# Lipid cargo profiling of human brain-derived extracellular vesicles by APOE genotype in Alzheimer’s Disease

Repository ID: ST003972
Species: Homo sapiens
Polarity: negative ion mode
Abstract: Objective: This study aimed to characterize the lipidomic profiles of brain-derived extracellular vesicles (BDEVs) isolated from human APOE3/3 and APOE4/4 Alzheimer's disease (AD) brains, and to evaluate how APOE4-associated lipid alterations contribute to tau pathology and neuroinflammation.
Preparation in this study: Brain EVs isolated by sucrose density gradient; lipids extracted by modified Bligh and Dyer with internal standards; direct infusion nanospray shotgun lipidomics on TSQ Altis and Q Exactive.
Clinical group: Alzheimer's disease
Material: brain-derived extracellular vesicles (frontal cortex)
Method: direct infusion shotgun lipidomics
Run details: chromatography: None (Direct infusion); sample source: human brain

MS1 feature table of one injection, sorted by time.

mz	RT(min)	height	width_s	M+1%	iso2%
739.536	0.15	7.1e4	12	-	-
868.609	0.15	6.9e4	21	-	-
649.374	0.15	6.4e4	9	-	-
858.550	0.15	6.2e4	8	-	-
783.539	0.15	6.1e4	10	-	-
758.572	0.16	6.7e4	6	-	-
602.531	0.17	7.1e4	5	-	-
970.943	0.17	6.9e4	4	-	-
678.400	0.20	6.7e4	14	-	-
671.468	0.20	6.5e4	16	-	-
575.446	0.20	6.5e4	7	-	-
896.495	0.20	6.1e4	3	-	-
773.555	0.21	7.4e4	60	-	-
902.548	0.21	7.3e4	58	-	-
886.512	0.21	7.0e4	6	-	-
793.505	0.21	6.6e4	11	-	-
664.349	0.21	6.4e4	7	-	-
801.513	0.21	5.7e4	4	-	-
626.530	0.22	6.8e4	41	-	-
899.513	0.22	6.4e4	6	-	-
846.624	0.22	5.1e4	4	-	-
653.493	0.23	7.2e4	4	-	-
581.330	0.23	6.6e4	9	-	-
798.554	0.23	6.6e4	10	-	-
706.440	0.23	4.8e4	3	-	-
574.146	0.23	6.5e4	4	-	-
883.519	0.23	6.1e4	4	-	-
845.569	0.23	5.7e4	5	-	-
602.328	0.24	7.4e4	16	-	-
776.438	0.24	7.3e4	10	-	-
838.526	0.24	7.0e4	6	-	-
830.556	0.24	6.9e4	3	-	-
863.614	0.24	6.5e4	9	-	-
818.550	0.24	5.9e4	6	-	-
740.525	0.24	4.6e4	6	-	-
736.489	0.29	7.5e4	12	-	-
762.508	0.29	7.3e4	16	-	-
851.566	0.29	6.7e4	12	-	-
780.569	0.29	5.9e4	3	-	-
660.556	0.29	5.5e4	4	-	-
